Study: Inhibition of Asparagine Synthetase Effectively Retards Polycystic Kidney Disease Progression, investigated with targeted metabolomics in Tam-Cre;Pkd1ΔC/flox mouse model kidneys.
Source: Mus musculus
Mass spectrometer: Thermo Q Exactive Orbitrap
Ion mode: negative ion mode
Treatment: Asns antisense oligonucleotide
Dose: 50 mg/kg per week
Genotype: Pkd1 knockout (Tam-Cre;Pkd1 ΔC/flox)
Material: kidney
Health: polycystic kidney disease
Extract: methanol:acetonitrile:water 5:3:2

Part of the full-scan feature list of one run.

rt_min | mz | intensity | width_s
0.68 | 203.104 | 8.2e5 | 1
0.68 | 212.002 | 6.8e7 | 1
0.68 | 188.986 | 6.7e7 | 1
0.68 | 112.986 | 2.6e7 | 1
0.68 | 172.991 | 2.5e7 | 1
0.68 | 182.046 | 2.1e7 | 1
0.68 | 243.062 | 1.6e7 | 1
0.68 | 188.002 | 1.6e7 | 1
0.68 | 218.103 | 1.2e7 | 1
0.68 | 199.997 | 1.1e7 | 1
0.68 | 192.067 | 1.0e7 | 1
0.68 | 297.098 | 8.3e6 | 1
0.68 | 203.997 | 8.0e6 | 1
0.68 | 116.072 | 7.6e6 | 1
0.68 | 204.981 | 7.5e6 | 1
0.68 | 187.007 | 5.5e6 | 1
0.68 | 158.082 | 5.2e6 | 1
0.68 | 68.996 | 4.8e6 | 1
0.68 | 218.997 | 4.6e6 | 1
0.68 | 217.018 | 4.2e6 | 1
0.68 | 283.082 | 4.0e6 | 1
0.68 | 333.008 | 3.9e6 | 1
0.68 | 230.013 | 3.5e6 | 1
0.68 | 263.023 | 3.3e6 | 1
0.68 | 204.067 | 3.2e6 | 1
0.68 | 233.013 | 3.1e6 | 1
0.68 | 151.026 | 3.1e6 | 1
0.68 | 267.074 | 3.1e6 | 1
0.68 | 144.067 | 3.0e6 | 1
0.68 | 188.093 | 2.9e6 | 1
0.68 | 295.130 | 2.8e6 | 1
0.68 | 279.996 | 2.8e6 | 1
0.68 | 217.108 | 2.8e6 | 1
0.68 | 187.098 | 2.6e6 | 1
0.68 | 181.051 | 2.4e6 | 1
0.68 | 153.019 | 2.3e6 | 1
0.68 | 326.088 | 2.3e6 | 1
0.68 | 134.061 | 2.2e6 | 1
0.68 | 269.067 | 2.1e6 | 1
0.68 | 231.078 | 2.0e6 | 1
0.68 | 356.099 | 2.0e6 | 1
0.68 | 334.133 | 1.9e6 | 1
0.68 | 223.082 | 1.9e6 | 2
0.68 | 194.046 | 1.9e6 | 1
0.68 | 173.987 | 1.9e6 | 1
0.68 | 206.997 | 1.8e6 | 1
0.68 | 261.044 | 1.8e6 | 1
0.68 | 203.002 | 1.7e6 | 1
0.68 | 443.167 | 1.7e6 | 1
0.68 | 404.193 | 1.6e6 | 1
0.68 | 219.124 | 1.6e6 | 1
0.68 | 230.997 | 1.6e6 | 1
0.68 | 252.088 | 1.6e6 | 1
0.68 | 186.077 | 1.6e6 | 1
0.68 | 201.113 | 1.5e6 | 1
0.68 | 254.103 | 1.5e6 | 1
0.68 | 387.166 | 1.5e6 | 2
0.68 | 261.088 | 1.4e6 | 1
0.68 | 363.166 | 1.4e6 | 1
0.68 | 303.072 | 1.4e6 | 1
0.68 | 308.078 | 1.3e6 | 1
0.68 | 204.030 | 1.3e6 | 1
0.68 | 129.056 | 1.3e6 | 1
0.68 | 172.098 | 1.3e6 | 1
0.68 | 401.182 | 1.3e6 | 1
0.68 | 293.124 | 1.2e6 | 1
0.68 | 285.062 | 1.2e6 | 1
0.68 | 175.098 | 1.1e6 | 1
0.68 | 259.130 | 1.1e6 | 1
0.68 | 363.018 | 1.1e6 | 1
0.68 | 287.150 | 1.1e6 | 1
0.68 | 215.092 | 1.0e6 | 1
0.68 | 181.037 | 9.9e5 | 1
0.68 | 232.029 | 9.8e5 | 1
0.68 | 202.120 | 9.7e5 | 1
0.68 | 225.088 | 9.3e5 | 1
0.68 | 163.061 | 9.3e5 | 2
0.68 | 520.086 | 9.1e5 | 1
0.68 | 200.995 | 9.1e5 | 1
0.68 | 308.117 | 8.9e5 | 1
0.68 | 259.119 | 8.6e5 | 1
0.68 | 289.166 | 8.6e5 | 1
0.68 | 230.103 | 8.2e5 | 1
0.68 | 261.134 | 7.9e5 | 1
0.68 | 209.067 | 7.9e5 | 2
0.68 | 217.119 | 7.6e5 | 1
0.69 | 130.087 | 1.2e7 | 1
0.69 | 180.067 | 9.3e6 | 1
0.69 | 173.009 | 5.5e6 | 1
0.69 | 178.067 | 4.2e6 | 1
0.69 | 185.075 | 3.7e6 | 1
0.69 | 202.079 | 3.3e6 | 15
0.69 | 112.052 | 3.3e6 | 1
0.69 | 215.002 | 2.4e6 | 1
0.69 | 148.044 | 1.9e6 | 1
0.69 | 129.019 | 1.4e6 | 1
0.69 | 142.999 | 1.3e6 | 1
0.69 | 205.035 | 1.1e6 | 1
0.69 | 321.043 | 9.8e5 | 2
0.69 | 111.020 | 9.7e5 | 1
0.69 | 121.030 | 9.2e5 | 1
0.69 | 135.031 | 9.2e5 | 1
0.69 | 111.009 | 7.7e5 | 1
0.69 | 239.059 | 7.4e5 | 1
0.69 | 141.017 | 3.1e7 | 1
0.69 | 164.072 | 4.0e6 | 2
0.69 | 260.054 | 2.9e6 | 1
0.69 | 198.075 | 1.8e6 | 1
0.69 | 239.040 | 1.2e6 | 2
0.69 | 203.082 | 1.0e6 | 5
0.69 | 222.098 | 8.7e5 | 1
0.69 | 294.094 | 7.4e5 | 1
0.70 | 246.075 | 9.7e5 | 2
0.70 | 100.934 | 8.1e5 | 2
0.70 | 130.944 | 7.9e5 | 2
0.70 | 619.020 | 1.8e6 | 2
0.70 | 181.072 | 1.3e6 | 2
0.70 | 358.995 | 1.1e6 | 3
0.70 | 701.023 | 1.1e6 | 2
0.70 | 276.992 | 1.1e6 | 4
0.70 | 440.998 | 1.1e6 | 2
0.70 | 305.023 | 1.5e7 | 6
0.70 | 387.026 | 1.1e7 | 5
0.70 | 223.020 | 8.5e6 | 4
0.70 | 469.029 | 6.2e6 | 3
0.70 | 291.007 | 6.1e6 | 5
0.70 | 373.010 | 5.4e6 | 5
0.70 | 551.032 | 4.3e6 | 3
0.70 | 455.014 | 3.5e6 | 3
0.70 | 537.017 | 2.5e6 | 3
0.70 | 633.035 | 2.3e6 | 2
0.70 | 715.039 | 1.2e6 | 2
0.70 | 523.001 | 9.2e5 | 2
0.71 | 145.963 | 2.3e6 | 5
0.71 | 209.004 | 2.2e6 | 6
0.71 | 731.013 | 9.7e5 | 5
0.72 | 127.001 | 1.5e7 | 4
0.72 | 649.009 | 2.0e6 | 5
0.73 | 470.988 | 1.9e6 | 5
0.73 | 552.991 | 1.6e6 | 5
0.73 | 634.994 | 1.1e6 | 5
0.73 | 145.098 | 8.1e5 | 6
0.73 | 179.056 | 1.0e6 | 1
0.75 | 156.991 | 4.3e6 | 3
0.76 | 112.986 | 1.3e6 | 1
0.76 | 227.101 | 1.2e6 | 5
0.76 | 173.104 | 1.1e6 | 8
0.76 | 142.975 | 1.1e6 | 4
0.76 | 360.990 | 9.2e5 | 4
0.77 | 223.020 | 8.3e6 | 2
0.77 | 320.997 | 4.7e6 | 5
0.77 | 388.984 | 2.3e6 | 5
0.77 | 263.012 | 1.1e6 | 6
0.77 | 141.017 | 5.9e7 | 1
0.77 | 485.003 | 3.7e6 | 5
0.77 | 567.006 | 2.6e6 | 5
0.77 | 99.006 | 1.6e6 | 1
0.77 | 181.009 | 1.2e6 | 4
0.77 | 345.016 | 1.2e6 | 6
0.77 | 664.983 | 1.1e6 | 5
0.77 | 238.994 | 9.9e5 | 5
0.77 | 336.971 | 9.9e5 | 4
0.78 | 403.000 | 5.7e6 | 5
0.78 | 418.974 | 1.9e6 | 4
0.78 | 500.977 | 1.8e6 | 4
0.78 | 582.980 | 1.7e6 | 4
0.78 | 306.981 | 1.6e6 | 5
0.78 | 568.965 | 9.4e5 | 4
0.78 | 442.993 | 8.4e5 | 5
0.78 | 156.991 | 5.7e6 | 2
0.79 | 141.017 | 3.2e7 | 1
0.79 | 142.975 | 1.3e6 | 2
0.79 | 99.006 | 1.4e6 | 3
0.81 | 116.929 | 1.0e6 | 2
0.87 | 130.087 | 2.2e6 | 1
0.87 | 180.067 | 1.3e6 | 2
0.88 | 130.087 | 3.6e6 | 1
0.88 | 116.929 | 1.2e6 | 3
0.89 | 83.025 | 8.7e5 | 4
0.91 | 116.929 | 1.4e6 | 1
0.93 | 83.025 | 8.6e5 | 2
0.93 | 234.976 | 8.2e5 | 6
0.97 | 145.963 | 2.1e6 | 10
0.97 | 83.025 | 9.2e5 | 3
1.00 | 83.025 | 9.5e5 | 1
1.03 | 83.025 | 9.7e5 | 2
1.03 | 234.976 | 9.0e5 | 7
1.04 | 116.929 | 1.5e6 | 5
1.07 | 116.929 | 1.5e6 | 3
1.07 | 83.025 | 1.1e6 | 2
1.09 | 234.976 | 9.0e5 | 10
1.09 | 235.974 | 8.4e5 | 29
1.13 | 116.929 | 1.5e6 | 2
1.14 | 178.051 | 3.2e6 | 7
1.14 | 164.072 | 1.1e6 | 9
1.15 | 145.963 | 2.1e6 | 32
1.17 | 83.025 | 1.1e6 | 5
1.22 | 116.929 | 1.5e6 | 2
1.24 | 164.072 | 9.1e5 | 2
1.25 | 83.025 | 1.0e6 | 5
